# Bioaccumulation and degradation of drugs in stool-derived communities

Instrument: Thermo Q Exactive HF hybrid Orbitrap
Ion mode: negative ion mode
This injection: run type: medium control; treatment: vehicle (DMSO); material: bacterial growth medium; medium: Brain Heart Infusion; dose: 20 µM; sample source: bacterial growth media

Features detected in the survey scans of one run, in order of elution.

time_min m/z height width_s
2.65 88.039 1.2e6 1
2.65 315.094 9.4e5 3
2.65 209.066 8.6e5 4
2.65 171.040 3.5e5 2
2.65 187.072 2.7e5 2
2.65 473.226 2.0e5 6
2.66 412.221 1.3e6 4
2.66 438.210 1.0e6 2
2.66 156.066 1.0e6 3
2.66 278.981 1.0e6 3
2.66 281.114 8.9e5 2
2.66 229.047 8.5e5 3
2.66 348.124 8.5e5 2
2.66 387.061 8.2e5 2
2.66 436.158 7.7e5 2
2.66 354.141 6.1e5 2
2.66 130.061 6.0e5 2
2.66 329.183 5.9e5 3
2.66 383.167 4.2e5 2
2.66 424.032 4.1e5 2
2.66 192.071 3.1e5 7
2.66 202.035 2.5e5 3
2.66 245.107 2.1e5 4
2.67 230.067 1.3e6 2
2.67 316.115 1.3e6 2
2.67 626.299 1.2e6 2
2.67 360.178 1.2e6 6
2.67 227.104 1.1e6 3
2.67 85.028 8.8e5 5
2.67 130.050 7.9e5 3
2.67 330.077 7.8e5 3
2.67 262.087 7.3e5 2
2.67 196.072 7.2e5 2
2.67 265.094 6.4e5 2
2.67 332.183 6.1e5 2
2.67 357.251 5.7e5 2
2.67 458.189 5.6e5 2
2.67 522.231 5.1e5 2
2.67 284.045 5.1e5 2
2.67 431.215 4.9e5 3
2.67 399.189 4.5e5 3
2.67 314.100 4.0e5 3
2.67 131.034 4.0e5 3
2.67 375.189 3.9e5 5
2.67 272.089 3.4e5 3
2.67 89.780 3.3e5 2
2.67 131.045 3.3e5 2
2.67 215.115 3.2e5 2
2.67 454.205 3.2e5 2
2.67 443.215 3.0e5 4
2.67 218.103 2.8e5 2
2.67 573.269 2.8e5 4
2.67 71.013 2.7e5 3
2.67 89.781 2.7e5 2
2.67 456.246 2.5e5 3
2.67 415.220 2.4e5 8
2.67 247.043 2.2e5 2
2.67 246.111 2.1e5 5
2.67 243.018 1.9e5 5
2.67 367.105 1.8e5 3
2.67 302.560 1.6e5 4
2.68 279.099 1.1e6 3
2.68 504.147 1.1e6 2
2.68 278.125 1.1e6 3
2.68 424.194 1.0e6 3
2.68 525.231 9.6e5 2
2.68 129.019 8.4e5 8
2.68 470.152 7.4e5 3
2.68 284.136 5.8e5 3
2.68 232.931 5.6e5 5
2.68 498.231 4.1e5 2
2.68 338.136 3.3e5 3
2.68 313.115 2.9e5 2
2.68 401.205 2.6e5 8
2.68 385.173 2.2e5 3
2.68 502.253 2.2e5 4
2.68 132.985 1.5e5 4
2.68 99.008 1.4e5 11
2.68 544.263 1.1e6 2
2.68 560.240 9.4e5 2
2.68 388.173 8.6e5 2
2.68 112.011 6.8e5 5
2.68 371.266 5.4e5 4
2.68 148.043 5.3e5 12
2.68 319.170 4.1e5 3
2.68 190.279 4.0e5 8
2.68 306.113 3.2e5 3
2.68 507.230 3.0e5 3
2.68 234.062 2.6e5 3
2.68 472.242 1.7e5 7
2.68 61.032 1.5e5 3
2.69 435.189 1.3e6 3
2.69 315.168 1.1e6 5
2.69 263.071 1.0e6 2
2.69 421.183 1.0e6 3
2.69 358.125 5.1e5 6
2.69 191.764 4.0e5 8
2.69 289.141 3.3e5 3
2.69 458.226 2.6e5 3
2.69 495.258 2.4e5 3
2.69 300.084 1.6e5 4
2.69 91.001 1.3e5 8
2.70 526.216 1.0e6 3
2.70 628.311 1.0e6 3
2.70 226.039 9.0e5 4
2.70 298.114 8.3e5 3
2.70 753.380 8.2e5 3
2.70 267.099 7.1e5 4
2.70 259.091 6.2e5 2
2.70 331.163 5.3e5 5
2.70 205.035 5.2e5 6
2.70 292.140 4.1e5 3
2.70 201.099 3.0e5 2
2.70 396.054 2.8e5 1
2.70 61.279 2.7e5 5
2.70 389.205 2.7e5 3
2.70 61.278 2.6e5 6
2.70 313.152 1.9e5 3
2.70 574.273 1.9e5 3
2.70 378.134 1.9e5 3
2.70 206.067 1.8e5 3
2.70 415.147 1.6e5 3
2.70 271.057 1.5e5 2
2.70 144.991 1.4e5 3
2.70 233.930 1.4e5 4
2.70 154.998 1.3e5 8
2.70 129.936 1.3e5 8
2.71 170.990 1.4e6 3
2.71 94.980 1.2e6 2
2.71 256.130 1.2e6 3
2.71 309.109 1.1e6 2
2.71 72.008 8.8e5 2
2.71 171.077 6.9e5 3
2.71 186.038 6.6e5 3
2.71 476.153 5.7e5 5
2.71 119.047 3.7e5 2
2.71 258.979 3.1e5 2
2.71 459.210 2.9e5 6
2.71 317.136 2.5e5 3
2.71 191.001 2.5e5 2
2.71 262.057 2.4e5 5
2.71 275.125 2.1e5 7
2.71 191.975 1.9e5 2
2.71 644.327 1.4e5 2
2.71 460.169 1.3e5 3
2.72 295.094 1.0e6 2
2.72 182.057 6.7e5 2
2.72 379.173 5.0e5 5
2.72 349.162 3.6e5 11
2.72 294.110 3.1e5 2
2.72 266.078 2.8e5 2
2.72 372.105 2.3e5 2
2.72 204.051 1.5e5 4
2.72 146.938 1.5e5 6
2.72 276.102 1.5e5 2
2.73 369.043 1.0e6 3
2.73 288.120 6.4e5 2
2.73 385.137 6.1e5 3
2.73 866.392 3.5e5 2
2.73 357.178 2.2e5 3
2.73 420.199 1.8e5 3
2.73 383.167 1.8e5 2
2.73 132.066 1.7e5 2
2.73 98.024 1.3e5 3
2.73 489.203 1.0e6 3
2.73 811.423 8.0e5 3
2.73 163.024 6.6e5 3
2.73 317.098 5.0e5 4
2.73 569.295 4.2e5 2
2.73 417.199 3.6e5 9
2.73 607.214 3.3e5 2
2.73 366.131 2.7e5 5
2.73 470.189 2.7e5 2
2.73 380.146 1.6e5 3
2.73 303.029 1.5e5 2
2.73 142.050 1.4e5 7
2.73 112.963 1.3e5 5
2.74 543.279 1.2e6 2
2.74 422.178 4.3e5 2
2.74 357.251 4.1e5 6
2.74 456.211 3.3e5 3
2.74 241.131 3.2e5 2
2.74 336.121 3.1e5 3
2.74 514.252 3.1e5 2
2.74 330.094 1.9e5 2
2.74 295.006 1.6e5 2
2.74 551.221 1.6e5 2
2.74 355.163 1.6e5 2
2.74 173.056 1.5e5 1
2.74 165.079 1.3e5 4
2.75 413.070 9.5e5 2
2.75 308.126 8.0e5 2
2.75 371.121 5.0e5 3
2.75 374.119 3.8e5 2
2.75 160.061 3.2e5 3
2.75 476.215 3.0e5 2
2.75 478.192 2.8e5 3
2.75 566.752 2.6e5 3
2.75 188.056 2.5e5 3
2.75 216.099 2.5e5 4
